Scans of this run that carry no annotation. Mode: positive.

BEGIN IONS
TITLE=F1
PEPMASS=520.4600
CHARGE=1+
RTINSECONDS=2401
407.358 999
408.371 483
406.347 278
502.471 89
364.368 86
503.405 70
365.370 46
252.231 45
390.421 38
251.195 37
END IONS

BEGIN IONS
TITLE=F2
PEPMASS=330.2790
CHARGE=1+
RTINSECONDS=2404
312.319 999
313.177 965
204.191 322
315.299 307
274.322 245
254.114 229
270.246 196
267.148 172
218.252 163
176.190 163
END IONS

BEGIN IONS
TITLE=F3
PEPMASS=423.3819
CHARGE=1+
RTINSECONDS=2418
405.400 999
391.401 402
377.402 374
387.366 255
367.398 196
151.049 165
321.287 158
265.199 136
307.333 120
251.250 111
END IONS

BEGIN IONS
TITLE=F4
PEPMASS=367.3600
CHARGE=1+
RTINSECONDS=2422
349.360 999
311.256 235
350.360 89
255.229 84
283.321 78
241.251 68
269.326 63
309.308 58
111.144 53
123.149 52
END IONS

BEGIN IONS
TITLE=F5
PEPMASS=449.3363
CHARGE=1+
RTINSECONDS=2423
431.435 999
393.337 305
413.442 162
403.383 74
432.353 66
391.374 65
389.473 64
123.113 62
375.442 47
430.466 36
END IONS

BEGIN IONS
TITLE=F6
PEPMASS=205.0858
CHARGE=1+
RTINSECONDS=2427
149.130 999
163.012 821
135.021 740
107.123 203
95.094 190
163.842 175
162.132 166
147.076 160
188.216 128
147.919 84
END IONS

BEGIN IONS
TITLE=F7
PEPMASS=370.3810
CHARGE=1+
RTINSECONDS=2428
352.408 999
342.410 482
340.364 172
282.320 153
353.284 138
329.042 129
118.081 63
314.366 57
341.383 55
298.359 54
END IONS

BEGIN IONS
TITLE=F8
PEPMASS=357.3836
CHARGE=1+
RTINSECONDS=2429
340.329 999
312.326 477
327.347 351
184.205 267
282.315 224
212.238 212
301.325 182
240.269 173
232.793 147
158.873 134
END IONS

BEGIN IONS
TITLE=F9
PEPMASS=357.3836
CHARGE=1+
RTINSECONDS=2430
312.309 999
340.334 237
339.295 85
313.068 45
282.354 44
245.182 26
301.359 24
297.307 20
341.181 12
300.306 11
END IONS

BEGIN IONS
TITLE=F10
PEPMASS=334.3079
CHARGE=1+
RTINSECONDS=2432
316.371 999
317.262 331
250.242 207
292.348 167
113.075 140
171.155 136
162.199 134
275.170 129
274.199 121
289.323 118
END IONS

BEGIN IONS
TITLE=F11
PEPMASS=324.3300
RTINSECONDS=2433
279.184 999
111.134 541
307.230 379
268.297 303
264.274 277
254.300 261
198.105 235
83.044 172
267.329 147
81.114 124
END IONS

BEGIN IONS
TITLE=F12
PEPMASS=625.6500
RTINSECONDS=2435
313.358 999
314.363 541
312.346 529
607.574 35
569.391 24
565.590 12
567.569 11
END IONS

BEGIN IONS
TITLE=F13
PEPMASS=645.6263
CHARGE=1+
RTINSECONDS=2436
334.321 999
533.473 321
645.632 210
598.587 165
627.615 92
582.556 69
542.521 64
532.582 60
628.640 56
491.548 39
END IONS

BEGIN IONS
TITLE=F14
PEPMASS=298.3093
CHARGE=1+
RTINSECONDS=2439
298.311 999
298.347 657
297.335 117
297.277 11
298.264 10
298.241 9
298.227 9
298.197 7
END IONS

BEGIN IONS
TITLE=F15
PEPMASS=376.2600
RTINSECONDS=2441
358.360 999
293.253 251
359.221 157
357.438 123
302.329 105
340.285 92
165.196 85
151.086 84
123.127 74
313.372 64
END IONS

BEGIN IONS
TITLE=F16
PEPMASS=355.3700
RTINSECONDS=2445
337.288 999
338.325 615
103.038 410
175.153 274
299.228 226
104.057 190
176.139 182
267.197 99
281.266 88
327.386 74
END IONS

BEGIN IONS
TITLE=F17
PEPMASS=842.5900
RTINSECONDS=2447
657.687 999
824.648 736
808.760 313
782.846 145
688.582 140
806.801 136
730.813 90
757.817 84
755.566 78
783.756 68
END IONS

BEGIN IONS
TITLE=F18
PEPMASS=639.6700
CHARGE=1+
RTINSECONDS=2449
327.358 999
326.350 557
328.361 546
313.320 228
621.534 169
314.313 146
583.430 145
312.351 114
579.590 90
622.584 42
END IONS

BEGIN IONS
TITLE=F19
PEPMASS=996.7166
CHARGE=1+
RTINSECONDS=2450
255.202 999
227.149 660
979.873 175
487.421 27
515.491 26
531.427 25
299.268 23
256.091 22
387.356 21
359.379 21
END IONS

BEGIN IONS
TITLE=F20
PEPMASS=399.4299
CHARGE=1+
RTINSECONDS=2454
382.383 999
383.409 989
232.227 564
231.205 511
191.140 496
300.166 435
299.266 187
256.275 185
340.377 169
341.381 141
END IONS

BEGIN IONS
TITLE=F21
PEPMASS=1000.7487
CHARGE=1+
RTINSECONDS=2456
255.232 999
227.201 994
95.086 16
109.101 11
133.086 11
END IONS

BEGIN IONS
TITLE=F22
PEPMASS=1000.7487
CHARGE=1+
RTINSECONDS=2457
255.204 999
227.156 654
983.805 130
387.363 60
299.181 54
359.238 53
256.051 32
271.159 21
982.502 16
343.321 14
END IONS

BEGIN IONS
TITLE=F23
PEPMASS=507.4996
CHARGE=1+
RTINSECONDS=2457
489.528 999
471.507 115
227.186 105
255.223 105
498.836 95
490.449 38
151.175 37
447.421 29
451.320 26
449.518 21
END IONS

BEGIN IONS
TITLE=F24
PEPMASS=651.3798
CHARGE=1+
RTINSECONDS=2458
539.255 999
595.318 519
483.193 108
651.381 107
184.073 99
185.077 19
511.223 18
389.151 10
END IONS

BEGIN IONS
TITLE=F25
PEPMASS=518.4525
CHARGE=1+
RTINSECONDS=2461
406.354 999
501.407 227
473.349 167
405.375 157
500.497 145
264.258 139
363.303 138
291.135 85
251.157 70
300.289 43
END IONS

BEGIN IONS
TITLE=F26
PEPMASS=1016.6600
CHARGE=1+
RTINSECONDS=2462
854.868 999
530.634 901
529.674 731
528.658 465
853.906 338
998.898 337
931.637 248
691.808 232
692.731 230
690.826 213
END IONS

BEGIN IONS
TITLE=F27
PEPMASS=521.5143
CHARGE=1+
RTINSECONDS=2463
503.547 999
504.572 305
463.535 233
461.529 144
465.301 128
485.547 120
395.365 68
475.490 60
447.485 54
255.234 40
END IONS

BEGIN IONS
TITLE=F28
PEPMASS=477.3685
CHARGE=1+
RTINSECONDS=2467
459.479 999
421.356 331
460.373 139
458.527 108
419.432 76
441.404 74
431.491 62
445.462 57
151.143 55
420.488 53
END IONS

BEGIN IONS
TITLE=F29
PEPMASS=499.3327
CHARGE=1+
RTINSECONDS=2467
443.271 999
499.334 169
387.209 130
END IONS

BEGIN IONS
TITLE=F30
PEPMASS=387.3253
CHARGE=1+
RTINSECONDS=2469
201.113 999
219.133 87
173.134 80
331.206 54
201.838 34
369.394 32
243.278 11
END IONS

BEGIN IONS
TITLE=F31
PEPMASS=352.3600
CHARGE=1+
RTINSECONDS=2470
268.278 999
226.198 908
240.252 847
334.317 805
212.197 793
296.325 783
254.251 766
282.294 754
198.147 562
184.177 511
END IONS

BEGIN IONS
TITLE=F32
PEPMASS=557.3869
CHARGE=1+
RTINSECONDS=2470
445.250 999
501.312 828
295.146 191
389.187 100
363.172 84
538.556 51
135.080 43
123.117 39
95.085 35
239.083 34
END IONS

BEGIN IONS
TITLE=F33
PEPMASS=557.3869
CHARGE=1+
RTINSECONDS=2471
501.396 999
539.531 255
538.595 143
445.342 110
500.404 45
499.426 43
540.612 34
475.493 29
521.566 26
483.521 22
END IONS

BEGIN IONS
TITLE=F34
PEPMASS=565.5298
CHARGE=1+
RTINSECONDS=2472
547.577 999
507.609 540
509.411 428
546.662 234
505.493 231
548.437 198
529.596 167
520.649 149
371.296 88
491.504 77
END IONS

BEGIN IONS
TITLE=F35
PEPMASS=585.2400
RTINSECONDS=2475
568.133 999
211.183 258
340.041 165
566.684 112
472.510 44
529.446 40
568.930 23
473.480 19
527.502 18
528.688 17
END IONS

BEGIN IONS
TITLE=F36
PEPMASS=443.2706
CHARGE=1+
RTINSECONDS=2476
443.271 999
387.208 983
331.146 310
275.083 23
356.389 21
300.326 15
130.086 13
149.060 10
END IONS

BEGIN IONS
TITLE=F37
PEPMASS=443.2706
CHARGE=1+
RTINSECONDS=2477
387.252 999
425.446 68
331.286 38
426.427 31
388.165 29
398.416 15
384.463 15
357.416 12
171.111 10
END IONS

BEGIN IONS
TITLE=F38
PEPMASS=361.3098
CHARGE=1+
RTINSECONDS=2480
175.067 999
343.295 171
135.044 135
247.129 87
305.140 59
125.079 55
149.048 55
111.132 45
217.127 33
139.165 28
END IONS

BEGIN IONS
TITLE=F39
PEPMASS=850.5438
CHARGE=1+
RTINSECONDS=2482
763.539 999
832.678 675
286.967 367
791.760 314
790.681 280
765.463 277
833.894 219
792.706 214
665.611 175
566.337 151
END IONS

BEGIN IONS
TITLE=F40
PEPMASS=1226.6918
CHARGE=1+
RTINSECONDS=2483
909.537 999
625.470 792
1141.669 581
878.685 511
978.145 451
341.215 203
569.390 192
323.366 167
1067.944 140
827.016 140
END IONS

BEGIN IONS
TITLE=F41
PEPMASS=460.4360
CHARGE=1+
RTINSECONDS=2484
131.004 999
113.005 250
442.451 247
443.389 143
329.347 79
146.154 79
415.446 73
404.255 63
343.357 62
377.437 46
END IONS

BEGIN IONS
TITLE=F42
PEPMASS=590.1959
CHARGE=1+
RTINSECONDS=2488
573.423 999
572.530 848
571.612 612
532.548 199
505.468 180
477.371 146
533.642 144
530.436 137
529.529 135
308.153 132
END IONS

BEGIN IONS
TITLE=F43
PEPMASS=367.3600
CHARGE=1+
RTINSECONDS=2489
349.368 999
311.380 159
283.262 154
331.362 128
297.266 115
227.237 96
255.193 95
269.313 88
241.249 80
325.396 73
END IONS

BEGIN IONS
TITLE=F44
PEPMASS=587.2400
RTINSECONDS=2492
570.353 999
569.725 588
568.777 238
342.251 136
529.582 64
474.549 61
475.548 54
213.257 52
524.509 52
503.497 40
END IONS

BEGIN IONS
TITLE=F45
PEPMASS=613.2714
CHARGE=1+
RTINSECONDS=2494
595.584 999
357.118 773
358.100 691
594.636 662
356.131 643
488.529 405
355.152 333
596.503 325
557.497 324
555.575 286
END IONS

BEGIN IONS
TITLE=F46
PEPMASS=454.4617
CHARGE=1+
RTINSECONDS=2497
437.408 999
436.488 835
454.463 499
394.394 344
267.235 145
183.110 143
398.341 142
419.381 110
399.236 99
239.236 85
END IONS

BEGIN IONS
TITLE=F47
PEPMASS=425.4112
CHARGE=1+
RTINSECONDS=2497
407.387 999
408.403 366
369.278 188
389.407 159
365.379 118
355.357 97
383.421 85
393.470 77
141.017 72
380.422 66
END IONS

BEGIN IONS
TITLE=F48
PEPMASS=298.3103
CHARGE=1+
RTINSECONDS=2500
298.311 999
297.335 207
298.346 102
298.252 97
298.197 6
298.214 5
298.180 5
END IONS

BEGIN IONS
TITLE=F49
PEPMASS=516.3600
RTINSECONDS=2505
498.416 999
460.314 928
499.442 544
459.396 164
456.410 134
404.365 129
458.544 126
471.537 122
355.397 97
486.497 87
END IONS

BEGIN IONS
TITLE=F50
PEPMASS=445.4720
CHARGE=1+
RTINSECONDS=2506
314.390 999
132.156 794
427.435 282
377.402 170
389.323 132
429.005 111
315.002 56
388.368 36
193.143 25
319.252 21
END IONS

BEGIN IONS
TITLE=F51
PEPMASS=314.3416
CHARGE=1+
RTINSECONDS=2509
314.346 999
296.328 717
297.309 40
END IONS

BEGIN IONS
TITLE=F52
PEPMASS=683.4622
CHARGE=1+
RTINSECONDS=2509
500.443 999
370.404 804
314.341 599
624.437 492
146.982 185
283.265 69
300.325 64
155.009 50
282.314 34
109.102 31
END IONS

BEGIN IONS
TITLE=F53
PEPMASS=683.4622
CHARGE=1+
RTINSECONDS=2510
624.509 999
370.409 505
314.343 208
665.702 120
623.871 76
625.427 76
664.942 69
666.462 61
449.294 39
563.581 38
END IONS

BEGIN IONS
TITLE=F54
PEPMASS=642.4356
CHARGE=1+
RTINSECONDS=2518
328.357 999
329.361 732
314.341 386
315.345 356
255.232 112
371.240 47
227.197 39
103.039 37
344.112 36
123.117 36
END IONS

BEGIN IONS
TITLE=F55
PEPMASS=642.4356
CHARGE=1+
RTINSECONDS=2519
625.525 999
519.455 747
328.383 446
501.489 278
624.780 160
314.369 125
413.408 106
518.685 55
597.461 52
315.369 51
END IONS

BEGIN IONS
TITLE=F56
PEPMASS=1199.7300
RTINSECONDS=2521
1181.772 999
908.848 762
1037.679 557
865.731 555
1131.085 443
915.621 432
1089.823 362
891.806 361
573.375 340
628.248 330
END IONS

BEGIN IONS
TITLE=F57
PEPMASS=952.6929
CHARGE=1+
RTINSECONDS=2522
255.222 999
227.224 687
935.786 160
255.861 69
934.877 32
515.499 31
559.416 20
531.436 20
359.272 19
487.409 19
END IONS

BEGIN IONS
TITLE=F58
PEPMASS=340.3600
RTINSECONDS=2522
280.330 999
322.338 899
284.336 676
323.391 494
307.309 374
297.371 202
266.263 191
298.239 152
304.232 149
294.279 115
END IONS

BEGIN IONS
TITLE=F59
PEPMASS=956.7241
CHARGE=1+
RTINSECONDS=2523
255.180 999
227.148 684
939.753 72
387.317 58
359.229 45
299.265 39
256.066 35
938.865 34
271.233 32
228.160 17
END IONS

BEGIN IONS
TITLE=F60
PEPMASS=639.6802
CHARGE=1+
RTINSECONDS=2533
621.535 999
583.557 770
314.360 375
579.558 258
622.477 203
581.619 179
594.634 149
576.670 142
326.362 135
515.549 112
END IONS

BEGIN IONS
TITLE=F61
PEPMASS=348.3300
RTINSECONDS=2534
330.198 999
331.261 415
306.336 189
154.134 150
264.058 137
292.321 125
303.246 121
291.715 104
313.303 91
235.208 88
END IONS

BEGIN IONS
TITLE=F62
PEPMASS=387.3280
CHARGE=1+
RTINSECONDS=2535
201.130 999
243.175 196
331.144 178
369.336 108
219.119 101
173.101 97
217.139 94
368.405 30
370.347 30
187.083 29
END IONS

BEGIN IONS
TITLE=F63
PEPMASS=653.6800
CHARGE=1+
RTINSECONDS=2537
255.232 999
621.508 516
327.345 511
326.341 330
328.349 200
283.258 92
256.238 87
310.305 68
318.909 62
593.873 56
END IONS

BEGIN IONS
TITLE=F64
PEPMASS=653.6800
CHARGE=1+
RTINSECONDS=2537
327.385 999
328.378 503
326.381 485
621.671 60
653.678 37
255.236 33
635.674 21
597.363 17
329.324 14
595.559 11
END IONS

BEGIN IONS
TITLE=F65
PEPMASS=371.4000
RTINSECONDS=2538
195.036 999
343.376 289
355.070 193
285.009 162
116.968 139
353.360 139
301.330 109
329.006 93
268.950 69
310.998 67
END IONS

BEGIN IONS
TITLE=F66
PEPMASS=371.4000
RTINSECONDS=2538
355.040 999
353.320 175
343.379 169
328.955 100
301.288 72
326.336 48
311.198 36
203.196 33
195.077 33
259.263 32
END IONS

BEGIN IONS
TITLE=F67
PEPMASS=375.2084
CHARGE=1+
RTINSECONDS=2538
375.208 999
319.146 702
263.083 173
END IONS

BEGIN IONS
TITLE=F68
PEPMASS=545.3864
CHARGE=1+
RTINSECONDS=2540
487.415 999
528.552 637
529.453 489
527.543 349
489.560 227
501.447 218
308.210 186
490.386 172
433.497 143
434.499 120
END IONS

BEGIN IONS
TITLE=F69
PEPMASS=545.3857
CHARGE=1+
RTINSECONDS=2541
500.518 999
527.528 876
489.414 333
487.696 240
526.774 218
528.488 213
490.120 161
473.360 133
127.101 128
468.677 124
END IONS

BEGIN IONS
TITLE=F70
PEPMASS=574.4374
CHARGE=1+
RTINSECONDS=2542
487.369 999
461.426 802
556.592 547
555.701 416
337.305 293
311.314 291
339.391 284
419.487 260
462.397 259
292.276 230
END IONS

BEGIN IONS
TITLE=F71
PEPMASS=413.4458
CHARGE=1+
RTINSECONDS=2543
396.408 999
397.460 785
367.444 296
354.368 248
357.343 222
358.369 218
369.417 171
380.441 122
341.359 114
379.387 80
END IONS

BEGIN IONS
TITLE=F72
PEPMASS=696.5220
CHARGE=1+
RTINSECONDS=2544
210.161 999
364.326 198
678.687 110
636.527 99
637.634 98
333.287 53
679.639 49
598.496 46
184.058 39
638.682 35
END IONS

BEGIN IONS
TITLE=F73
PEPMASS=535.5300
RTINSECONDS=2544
519.257 999
479.366 812
517.526 734
490.450 622
503.217 497
281.035 296
489.578 236
499.770 101
423.345 101
520.537 71
END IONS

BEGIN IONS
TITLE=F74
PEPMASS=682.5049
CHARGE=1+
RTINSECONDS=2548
196.166 999
502.614 649
264.282 479
520.680 202
195.013 97
664.667 66
357.346 61
490.669 44
663.729 32
196.994 30
END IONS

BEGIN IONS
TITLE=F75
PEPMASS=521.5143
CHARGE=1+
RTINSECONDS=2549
503.557 999
265.268 227
463.446 153
504.511 132
465.561 115
210.206 98
506.469 90
464.943 48
461.482 45
209.089 37
END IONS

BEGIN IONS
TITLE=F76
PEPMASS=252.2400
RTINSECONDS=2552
180.211 999
138.132 295
153.158 266
140.130 168
195.211 116
155.165 51
113.138 27
166.212 12
139.126 10
END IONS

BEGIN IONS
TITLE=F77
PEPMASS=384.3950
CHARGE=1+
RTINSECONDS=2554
323.373 999
310.350 951
354.381 335
271.342 145
272.267 134
273.148 113
384.399 111
338.343 110
308.386 110
349.387 98
END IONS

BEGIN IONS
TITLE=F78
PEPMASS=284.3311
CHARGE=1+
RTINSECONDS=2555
284.333 999
267.335 58
166.166 18
228.191 18
240.273 18
224.208 14
220.195 14
97.134 14
193.188 13
213.166 13
END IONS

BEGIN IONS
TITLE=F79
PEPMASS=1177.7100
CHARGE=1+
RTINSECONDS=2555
886.613 999
885.611 421
884.608 155
1133.720 87
1177.711 71
724.560 24
1159.692 18
723.557 17
639.193 11
END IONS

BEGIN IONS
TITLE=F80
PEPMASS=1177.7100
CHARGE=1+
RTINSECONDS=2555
886.730 999
885.769 427
884.776 145
1159.802 58
887.639 28
1133.976 25
END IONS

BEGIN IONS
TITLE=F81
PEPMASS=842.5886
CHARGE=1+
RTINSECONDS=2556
369.182 999
184.073 814
370.185 710
786.397 671
482.235 449
481.232 407
362.277 355
730.335 304
361.273 290
384.259 275
END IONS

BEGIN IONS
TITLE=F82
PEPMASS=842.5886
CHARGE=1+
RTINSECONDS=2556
786.566 999
481.339 514
824.720 493
482.335 479
808.735 208
657.755 206
730.640 131
785.621 118
369.307 89
370.236 72
END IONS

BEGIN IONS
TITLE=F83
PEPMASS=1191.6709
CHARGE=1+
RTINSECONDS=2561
261.028 999
542.300 633
900.581 558
279.039 354
321.049 148
380.247 147
1191.677 73
170.997 52
1147.687 48
392.248 34
END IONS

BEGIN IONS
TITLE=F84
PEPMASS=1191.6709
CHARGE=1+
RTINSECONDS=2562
900.724 999
542.358 248
1173.838 132
780.608 94
882.611 51
662.458 28
380.285 27
901.722 26
762.685 22
260.985 17
END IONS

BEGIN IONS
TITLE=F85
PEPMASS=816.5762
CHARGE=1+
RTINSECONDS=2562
184.073 999
461.202 110
462.207 107
125.000 41
488.221 37
185.076 36
479.214 29
480.217 21
124.939 17
472.321 17
END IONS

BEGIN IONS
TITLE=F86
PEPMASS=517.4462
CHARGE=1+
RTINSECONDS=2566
405.312 999
363.362 171
502.512 130
499.517 64
445.428 53
405.944 49
461.338 25
251.155 20
500.449 11
END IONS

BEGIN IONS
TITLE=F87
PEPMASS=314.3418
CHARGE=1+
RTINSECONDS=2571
297.244 999
243.299 171
97.119 97
218.243 81
297.958 75
282.346 64
83.109 38
END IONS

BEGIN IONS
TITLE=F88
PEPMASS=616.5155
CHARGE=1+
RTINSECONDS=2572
598.592 999
558.580 968
476.455 597
599.538 524
503.579 375
597.694 283
141.183 270
504.605 227
475.489 196
559.535 175
END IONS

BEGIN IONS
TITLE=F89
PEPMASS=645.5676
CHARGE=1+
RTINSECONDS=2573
558.462 999
628.381 108
228.197 35
292.201 25
526.426 25
278.310 24
221.801 24
587.165 22
123.117 21
129.091 21
END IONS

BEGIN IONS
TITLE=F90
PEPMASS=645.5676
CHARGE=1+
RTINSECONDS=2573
558.594 999
628.566 240
627.633 178
587.487 131
589.291 59
526.620 40
609.471 37
475.414 28
626.733 27
533.479 26
END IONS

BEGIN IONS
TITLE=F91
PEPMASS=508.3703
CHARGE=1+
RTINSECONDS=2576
314.341 999
140.107 116
490.469 86
109.101 39
123.117 38
138.128 32
151.148 26
183.149 22
111.117 20
95.085 19
END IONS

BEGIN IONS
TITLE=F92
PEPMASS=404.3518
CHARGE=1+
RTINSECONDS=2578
149.030 999
386.416 912
387.278 368
210.191 362
385.395 351
347.358 102
369.379 98
330.402 88
359.420 86
341.246 82
END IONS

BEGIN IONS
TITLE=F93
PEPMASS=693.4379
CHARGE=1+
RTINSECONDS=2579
184.073 999
665.431 296
457.249 158
635.386 117
579.322 114
401.186 71
185.077 39
637.362 33
523.257 30
149.060 19
END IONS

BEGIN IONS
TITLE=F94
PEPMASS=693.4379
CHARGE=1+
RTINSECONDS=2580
635.443 999
675.462 351
665.499 279
184.040 197
637.557 95
676.579 42
636.487 41
633.442 34
619.462 34
580.599 25
END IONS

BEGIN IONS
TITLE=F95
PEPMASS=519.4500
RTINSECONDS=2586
406.398 999
407.404 764
364.398 312
503.519 243
405.410 212
504.528 200
365.397 145
363.398 119
446.475 84
447.468 81
END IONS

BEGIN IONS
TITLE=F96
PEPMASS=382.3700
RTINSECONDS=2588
364.390 999
354.386 312
300.315 185
336.394 83
365.330 77
352.397 31
324.356 29
340.417 19
337.305 18
326.391 17
END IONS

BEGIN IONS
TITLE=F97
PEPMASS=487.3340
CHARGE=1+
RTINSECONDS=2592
431.271 999
375.208 295
487.333 259
319.145 80
225.104 31
281.166 20
149.060 17
109.101 14
375.318 12
263.083 10
END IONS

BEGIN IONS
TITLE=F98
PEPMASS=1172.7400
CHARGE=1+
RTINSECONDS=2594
1087.797 999
1065.375 796
795.005 624
673.457 622
1053.093 545
1155.111 541
954.664 495
796.935 467
551.432 462
966.841 443
END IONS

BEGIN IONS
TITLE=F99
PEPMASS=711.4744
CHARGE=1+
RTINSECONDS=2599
398.468 999
694.573 871
693.716 845
653.605 404
651.373 363
692.946 343
517.547 332
655.607 316
476.402 288
613.659 268
END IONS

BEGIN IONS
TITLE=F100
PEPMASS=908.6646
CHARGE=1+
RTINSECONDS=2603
255.223 999
227.145 655
891.701 175
487.469 38
227.805 36
515.382 34
890.620 24
531.415 18
559.522 13
359.241 11
END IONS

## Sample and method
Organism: Homo sapiens
MS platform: LTQ Orbitrap Velos
This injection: material: primary human airway epithelial cells; time: 36 h; treatment: mock infection; method: lipidomics LC-MS/MS positive mode, HSS T3 column, LTQ Orbitrap Velos
Study: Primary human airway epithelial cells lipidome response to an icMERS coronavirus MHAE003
